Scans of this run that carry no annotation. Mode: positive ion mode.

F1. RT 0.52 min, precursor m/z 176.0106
76.872   8
86.005   31
86.118   6
87.995   11
95.009   100
95.103   3
97.001   6
104.014   38
105.013   9
106.997   3
116.006   44
118.980   6
125.009   23
146.010   5

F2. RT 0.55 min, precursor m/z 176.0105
77.989   6
86.003   22
87.006   8
88.933   4
95.010   100
96.001   18
97.006   6
99.005   6
104.016   29
105.014   10
116.005   14
116.118   4
125.013   14

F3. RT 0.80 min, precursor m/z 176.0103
76.997   6
77.988   11
86.994   16
95.009   100
95.128   8
96.009   6
103.985   5
104.014   30
107.992   4
116.006   4
125.012   18
137.005   7
171.001   5

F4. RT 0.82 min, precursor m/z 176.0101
76.008   3
76.999   3
77.998   4
86.004   15
86.994   5
94.976   4
95.009   100
95.044   3
96.000   14
102.946   3
104.015   24
106.941   3
116.003   5
117.005   3
118.946   2
125.012   3
155.944   3

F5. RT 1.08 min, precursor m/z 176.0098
76.997   28
77.989   18
86.005   7
86.051   13
86.097   11
86.993   8
95.008   100
100.000   12
104.014   77
105.008   4
110.992   11
115.984   7
116.007   34
124.875   8
124.916   4
125.013   15
156.968   8
161.048   12

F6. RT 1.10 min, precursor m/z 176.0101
80.012   10
86.007   27
86.994   19
87.929   13
89.978   7
95.010   100
96.864   8
104.016   44
106.996   16
116.005   77
125.011   19
147.006   13

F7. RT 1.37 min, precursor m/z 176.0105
86.004   9
86.992   26
95.010   100
95.081   9
99.005   9
104.013   45
108.992   10
116.007   26

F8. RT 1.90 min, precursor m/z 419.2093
91.052   8
117.069   6
121.099   6
123.045   6
131.085   8
141.068   7
143.085   12
144.089   6
145.102   16
151.038   18
155.085   10
157.101   9
159.082   6
159.118   8
167.086   11
169.099   7
171.112   8
180.093   6
181.099   12
183.114   8
193.095   5
194.109   6
195.119   7
209.135   9
213.126   12
227.143   8
231.121   6
251.142   8
270.156   6
319.170   6
337.178   7
347.163   14
365.176   22
383.184   18
401.194   6
419.206   100

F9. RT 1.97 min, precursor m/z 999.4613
131.084   2
145.101   2
151.038   7
165.056   2
169.100   2
183.119   2
199.110   2
199.151   2
209.131   5
211.111   2
213.126   3
227.142   4
231.136   3
233.131   2
239.106   3
241.121   2
251.142   3
269.152   5
270.157   2
301.161   2
319.168   3
329.154   3
337.181   3
347.163   6
348.169   2
365.173   14
366.179   3
383.185   17
384.187   2
401.194   12
402.197   3
419.206   100
420.210   20
421.211   3
581.260   36
582.259   10

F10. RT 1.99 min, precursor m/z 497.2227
79.020   8
81.017   3
105.067   3
107.047   3
107.086   3
131.083   5
133.065   3
143.085   6
145.063   3
145.100   3
151.038   9
157.100   7
159.119   4
167.083   5
169.096   5
171.114   4
181.102   8
185.099   4
185.130   3
193.095   3
195.115   3
207.119   3
209.131   9
213.128   4
223.107   3
227.141   5
231.137   3
259.136   3
269.150   6
270.161   6
347.164   9
365.174   12
383.185   13
401.197   4
419.206   100
420.209   15

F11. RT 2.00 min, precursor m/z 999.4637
93.068   2
119.085   5
121.064   2
131.082   3
143.083   3
151.038   6
159.116   3
181.100   3
183.111   3
195.119   3
221.132   3
225.127   4
227.144   6
231.136   3
233.128   3
240.102   3
251.143   5
263.146   3
269.147   4
295.103   2
301.161   3
337.175   3
347.163   9
348.168   4
365.173   13
366.177   4
383.183   17
401.195   15
402.197   6
403.188   3
419.204   100
420.209   24
421.205   4
581.256   34
582.262   5
921.997   6

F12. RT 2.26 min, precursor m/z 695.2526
85.029   9
97.030   4
99.042   5
121.101   5
127.039   9
133.104   3
141.071   5
143.085   4
145.050   4
193.098   3
194.108   5
199.119   5
206.100   3
209.131   10
239.113   4
245.110   5
263.123   7
265.108   5
269.122   4
294.162   4
307.136   4
311.139   4
329.151   4
338.170   3
347.165   8
365.173   3
383.135   9
401.150   30
403.138   4
419.160   16
437.168   26
617.162   5
617.235   100
618.086   4
618.241   25
619.228   11

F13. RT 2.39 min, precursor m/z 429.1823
79.021   100
80.022   7
81.016   2
85.023   3
97.027   8
98.034   2
103.074   4
105.060   4
109.032   8
112.118   3
127.040   13
127.106   2
145.051   3
157.085   2
202.118   4
229.106   42
230.115   5
247.120   48
248.115   2
350.165   2

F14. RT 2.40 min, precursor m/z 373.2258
85.028   6
95.071   5
109.104   23
119.084   6
121.103   4
123.080   8
126.094   9
133.102   7
145.053   10
165.128   15
168.082   4
171.098   8
175.146   5
179.035   4
211.176   17
233.098   3
259.123   5
263.098   7
269.097   19
287.110   100
288.115   5
297.121   5
328.162   6

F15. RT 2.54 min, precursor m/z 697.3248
111.045   4
131.051   10
157.065   6
169.066   5
171.081   11
172.084   4
182.071   2
183.082   3
185.095   20
186.098   2
195.077   6
197.094   6
209.093   10
211.077   4
213.090   3
215.069   3
217.082   6
222.101   3
223.074   3
224.113   2
225.082   3
227.067   4
249.128   9
251.141   6
253.087   4
253.121   11
259.108   3
267.137   3
277.119   4
295.133   52
296.138   7
297.111   4
313.143   100
314.143   13
331.157   4
333.138   4

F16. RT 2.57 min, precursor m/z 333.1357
89.038   10
91.053   12
95.051   7
115.053   7
121.030   10
128.063   8
129.072   10
133.029   8
143.048   9
143.088   11
147.047   10
149.021   15
155.056   9
155.087   10
157.067   9
165.069   9
170.074   7
171.082   10
177.016   25
183.112   10
185.061   11
191.034   23
195.030   100
211.092   6
217.050   16
219.061   23
225.076   9
225.129   9
226.094   10
237.088   10
269.112   13
270.137   7
297.113   77
298.115   13
315.121   34
333.135   41

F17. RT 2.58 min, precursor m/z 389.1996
105.066   13
128.062   18
136.097   11
141.070   15
142.078   10
143.051   9
143.087   19
153.091   12
171.081   32
171.127   12
172.096   26
173.095   22
175.041   10
177.055   23
189.093   14
199.041   9
199.076   50
213.094   14
217.086   100
218.087   29
228.118   9
231.100   37
235.096   23
241.092   19
248.083   9
259.098   87
260.103   19
279.113   11
311.158   17
317.132   10
335.160   10
353.171   55
354.176   36
371.184   92
372.181   22
389.197   36

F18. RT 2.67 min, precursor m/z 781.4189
111.040   2
143.083   3
158.071   2
171.080   4
173.094   6
185.098   2
199.073   2
199.112   4
213.125   5
221.136   2
224.116   2
225.124   2
226.128   2
227.143   9
228.147   3
236.119   2
237.129   2
238.135   2
239.144   2
241.121   8
249.126   2
251.140   4
265.160   2
278.155   2
291.174   4
293.188   3
295.167   2
296.176   2
309.186   2
319.163   5
337.179   52
338.183   16
339.191   2
355.190   100
356.196   39
357.192   2

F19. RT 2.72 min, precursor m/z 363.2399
83.062   5
87.044   5
95.086   100
96.089   6
109.056   3
109.102   32
111.084   3
113.058   4
113.096   85
123.043   5
134.984   4
137.098   8
138.096   8
155.106   21
167.070   4
171.104   4
199.072   4
212.052   4
259.058   4
289.211   4
311.049   3

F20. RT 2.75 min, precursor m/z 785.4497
159.082   4
171.081   5
173.097   6
201.100   4
213.118   6
227.140   4
228.151   5
233.148   6
239.146   8
241.094   4
241.127   5
242.127   5
243.139   9
255.134   6
265.133   5
283.132   9
297.197   4
298.195   5
311.210   6
315.199   7
325.136   4
337.179   7
338.168   6
340.206   4
355.189   17
356.191   22
357.207   100
358.209   62
359.214   14
373.201   29
374.204   18
375.217   31
376.217   18
377.222   7
393.189   6
459.262   5

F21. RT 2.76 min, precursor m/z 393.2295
117.068   12
128.062   11
142.079   13
146.071   9
147.043   7
158.070   12
159.045   7
159.084   19
172.087   10
173.100   28
185.097   7
187.074   15
188.076   17
201.090   15
213.108   11
218.095   9
223.109   9
227.070   8
227.114   7
229.162   12
237.127   10
238.131   8
241.124   8
243.136   9
255.137   15
261.142   15
283.130   15
289.145   7
297.172   8
338.185   8
339.191   20
356.188   11
357.206   100
358.208   21
374.204   13
375.211   29

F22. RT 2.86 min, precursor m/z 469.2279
79.049   7
145.062   6
157.074   7
159.084   6
163.041   6
163.072   8
165.071   6
168.097   7
170.107   6
179.082   8
183.077   10
193.094   6
216.112   6
224.077   6
225.131   6
226.139   6
227.141   14
232.071   7
235.091   6
237.110   12
241.087   8
253.121   16
255.140   15
265.158   11
279.137   8
283.165   7
291.177   6
301.142   11
309.183   6
337.181   22
347.159   6
355.138   6
355.191   90
356.209   10
373.200   100
374.211   24

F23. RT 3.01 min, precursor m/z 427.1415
95.084   15
107.083   10
110.067   7
117.072   7
121.066   6
133.098   10
135.045   7
137.097   9
165.070   6
173.099   6
175.041   27
195.078   6
224.075   6
233.085   7
239.071   7
249.054   10
251.073   11
253.089   7
257.181   6
266.051   7
278.065   8
279.065   17
281.084   11
285.183   8
294.050   9
307.057   16
308.063   12
309.071   25
331.191   100
332.190   15
337.069   17
349.198   17
381.131   17
382.140   8
399.142   10
409.130   8

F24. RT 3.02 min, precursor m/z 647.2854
109.065   5
109.100   3
167.035   5
179.069   3
183.082   5
220.068   3
249.082   3
264.092   4
271.108   3
320.065   3
333.112   3
339.098   3
349.133   3
355.130   4
379.127   3
384.426   4
455.132   3
457.162   3
459.174   3
474.175   3
479.157   3
487.241   3
517.898   3
533.245   3
565.242   4
565.890   3
566.244   3
575.236   3
593.251   19
601.256   3
603.303   3
611.266   100
612.266   47
613.275   6
629.290   6
630.289   5

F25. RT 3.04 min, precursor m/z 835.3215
85.027   1
121.029   2
143.088   2
153.018   1
173.096   1
201.090   1
225.127   2
227.145   2
237.122   1
241.126   1
287.056   2
295.168   2
302.042   6
315.050   100
316.053   19
317.065   90
318.073   9
319.071   2
337.180   12
338.179   2
355.192   15
356.194   4
357.206   3
653.238   1
671.256   3
673.248   1

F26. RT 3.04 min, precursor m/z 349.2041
77.040   12
79.050   8
107.048   7
107.082   5
109.065   7
109.098   16
116.062   6
121.098   15
122.071   7
124.091   7
134.107   8
135.077   10
136.124   6
137.095   12
151.072   6
151.111   6
153.071   9
157.068   6
161.093   8
161.134   5
171.117   7
183.115   7
190.138   8
197.098   7
205.161   6
213.166   7
217.087   11
247.129   27
253.162   8
271.171   7
285.184   15
289.177   7
315.153   5
316.126   7
331.190   100
332.188   18

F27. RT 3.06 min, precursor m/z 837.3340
85.026   2
121.031   1
137.095   2
145.065   1
219.099   1
237.119   1
250.128   1
265.126   1
271.138   2
287.055   2
288.047   1
297.186   2
302.044   4
314.986   2
315.050   88
316.055   16
317.065   100
318.069   15
319.077   2
321.185   2
329.071   1
337.177   2
339.183   1
339.205   1
355.189   2
356.192   2
357.205   24
358.166   1
358.209   4
375.216   9
445.227   1
503.264   2
655.256   2
691.278   5
692.279   1
693.292   1

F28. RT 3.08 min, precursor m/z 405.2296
105.074   12
157.067   15
159.085   14
163.038   33
177.055   61
181.052   30
183.080   15
185.061   14
187.075   14
199.075   24
201.090   14
203.072   67
205.052   21
212.085   12
215.101   11
219.065   10
219.100   30
221.082   30
229.081   10
241.116   13
243.101   18
257.117   12
259.131   57
273.148   13
281.119   13
285.149   14
287.130   16
299.127   17
337.183   19
355.190   58
356.197   12
369.222   14
373.202   58
387.216   100
388.226   13
405.228   22

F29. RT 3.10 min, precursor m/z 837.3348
85.028   6
112.083   5
129.057   3
143.080   3
159.084   3
178.915   5
183.081   3
188.122   3
196.079   3
217.168   4
223.108   3
228.134   3
235.129   3
279.039   3
285.036   8
302.043   3
309.148   3
315.009   3
315.049   72
316.014   3
316.054   20
317.066   100
318.072   12
339.194   3
345.079   3
355.193   3
357.205   19
358.214   7
365.106   4
376.208   3
397.099   3
414.202   4
433.202   3
445.220   4
446.221   8
463.118   3

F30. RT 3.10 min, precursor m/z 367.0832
119.050   18
147.046   10
149.063   19
153.068   10
167.092   14
175.038   37
181.064   14
183.081   14
193.060   9
201.241   8
202.202   9
210.070   14
221.062   8
222.063   10
223.084   7
224.066   7
237.057   9
238.055   8
239.033   8
251.031   9
251.075   16
253.080   9
266.054   9
267.068   14
279.066   14
281.085   32
282.080   8
295.065   36
296.064   11
309.076   83
310.084   14
337.071   61
338.085   8
339.085   100
340.090   21
367.084   59

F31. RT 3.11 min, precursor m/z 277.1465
79.057   9
91.054   15
104.059   4
105.043   13
110.109   7
117.068   3
119.048   3
129.068   7
132.050   3
133.066   4
135.045   34
141.070   5
145.108   8
146.074   4
147.077   4
157.021   6
158.067   4
159.115   8
161.063   18
162.068   3
163.040   28
164.040   7
169.112   5
181.049   11
185.059   6
191.065   4
202.944   5
203.068   26
217.092   4
219.101   11
220.104   4
221.056   11
221.081   100
222.082   3
259.135   46
260.141   5

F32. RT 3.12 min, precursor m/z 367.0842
91.055   13
119.050   8
133.029   4
149.059   8
161.020   6
162.033   4
163.036   4
175.039   46
193.062   4
195.080   5
210.061   6
223.075   11
237.053   4
238.061   10
249.055   8
251.071   12
252.077   13
253.082   5
265.044   10
266.062   7
267.066   7
279.066   5
280.072   6
281.078   24
294.056   5
295.059   24
307.060   5
309.074   36
310.083   7
311.079   4
323.053   7
337.073   38
339.050   10
339.086   100
340.088   8
367.081   72

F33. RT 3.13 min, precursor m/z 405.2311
129.069   10
135.044   24
159.045   17
163.041   43
164.049   15
165.051   13
175.115   10
177.054   51
181.052   26
201.091   13
203.069   24
203.105   11
204.074   11
205.048   26
209.097   11
219.101   39
221.082   48
231.066   12
239.109   13
243.111   17
257.115   10
259.130   69
260.137   17
267.141   24
281.114   10
285.147   18
287.129   25
299.127   26
313.177   13
337.185   19
355.191   74
356.198   19
373.200   46
387.215   100
388.218   12
405.233   35

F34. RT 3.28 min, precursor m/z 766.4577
95.049   12
109.067   6
145.028   8
159.079   9
168.100   6
189.955   6
199.078   11
201.090   11
211.120   9
213.091   6
214.097   7
227.141   14
235.093   6
239.136   9
243.142   10
255.138   11
257.154   8
272.144   7
293.183   13
297.264   8
303.184   11
337.186   9
339.197   100
340.198   21
341.207   8
352.127   10
354.175   12
355.187   12
357.208   72
358.197   10
359.225   16
374.220   13
377.232   18
395.186   17
431.174   12
501.236   7

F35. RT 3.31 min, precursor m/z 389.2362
128.062   9
129.071   8
135.044   41
143.086   13
147.046   9
163.039   77
164.042   9
169.066   9
173.098   11
177.056   8
181.050   43
183.084   11
185.097   8
187.074   24
197.096   9
199.074   10
201.088   8
205.085   100
211.113   12
213.129   18
215.065   7
219.102   69
220.104   9
227.141   10
233.078   12
241.123   10
245.153   7
261.125   6
293.191   10
295.167   7
301.148   19
319.167   9
337.178   40
339.195   16
355.192   82
357.204   20

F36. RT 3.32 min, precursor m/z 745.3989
111.045   3
171.080   3
173.096   8
187.112   3
197.094   2
199.075   4
199.107   2
201.090   3
213.093   2
213.127   7
217.087   4
223.114   2
225.125   4
227.142   21
228.143   2
237.125   2
239.106   2
241.122   5
251.144   4
253.126   2
267.137   4
291.176   4
293.192   5
294.192   3
295.139   3
295.168   4
309.182   3
319.171   2
320.179   2
337.180   58
338.184   10
339.194   3
355.191   100
356.194   19
357.204   7
373.203   4

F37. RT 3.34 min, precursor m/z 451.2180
79.020   35
83.050   7
111.044   6
143.086   22
157.102   13
171.082   29
172.087   11
173.096   19
185.133   8
195.118   6
199.070   11
199.111   6
206.107   8
213.116   6
224.116   6
225.133   10
227.140   20
228.145   7
239.149   9
241.123   13
251.136   7
252.104   7
255.141   9
267.178   8
269.113   7
270.128   8
276.156   12
281.190   11
293.190   11
320.181   7
337.072   10
337.182   81
338.187   21
355.189   100
356.193   11
357.203   6

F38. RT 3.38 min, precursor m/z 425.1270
117.072   12
135.118   13
137.026   16
174.033   16
175.039   100
176.038   29
221.057   19
228.049   11
249.055   17
251.071   29
280.076   13
281.083   29
293.047   14
295.064   28
306.053   34
307.056   34
308.082   12
309.072   29
310.084   28
321.070   13
322.090   13
323.097   21
324.140   13
331.107   11
335.055   24
335.091   26
337.069   44
338.077   84
339.099   11
349.067   47
351.084   18
363.091   15
363.129   15
365.101   25
377.099   15
393.100   55

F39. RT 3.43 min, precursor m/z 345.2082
81.071   4
91.056   9
105.067   4
109.103   5
121.068   3
135.050   4
135.080   100
136.085   18
146.073   3
159.084   7
165.059   5
165.126   3
167.001   3
168.085   3
171.074   3
173.098   3
175.115   13
183.119   4
195.121   4
197.103   3
198.083   3
199.110   5
201.054   3
203.146   5
210.104   3
223.112   3
225.000   3
239.115   3
239.139   6
243.167   4
252.151   5
253.157   5
254.168   3
263.072   4
285.176   3
301.190   3

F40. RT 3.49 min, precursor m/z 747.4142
81.071   12
83.051   22
107.084   34
117.052   10
119.085   100
129.079   10
133.068   13
135.078   25
155.086   12
175.036   10
219.059   11
242.127   10
248.076   13
259.206   52
273.186   17
283.136   10
297.187   17
305.210   20
307.102   17
333.203   65
338.191   11
340.195   10
357.204   27
404.207   11
415.211   54
416.219   36
417.204   11
431.109   10
437.195   16
443.284   14
474.155   10
631.226   12
693.216   11
693.388   21
711.341   10
729.384   10

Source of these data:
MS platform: Maxis II HD Bruker q-TOF
Preparation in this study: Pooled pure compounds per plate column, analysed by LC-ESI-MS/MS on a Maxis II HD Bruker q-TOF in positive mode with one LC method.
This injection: run type: standard
Title: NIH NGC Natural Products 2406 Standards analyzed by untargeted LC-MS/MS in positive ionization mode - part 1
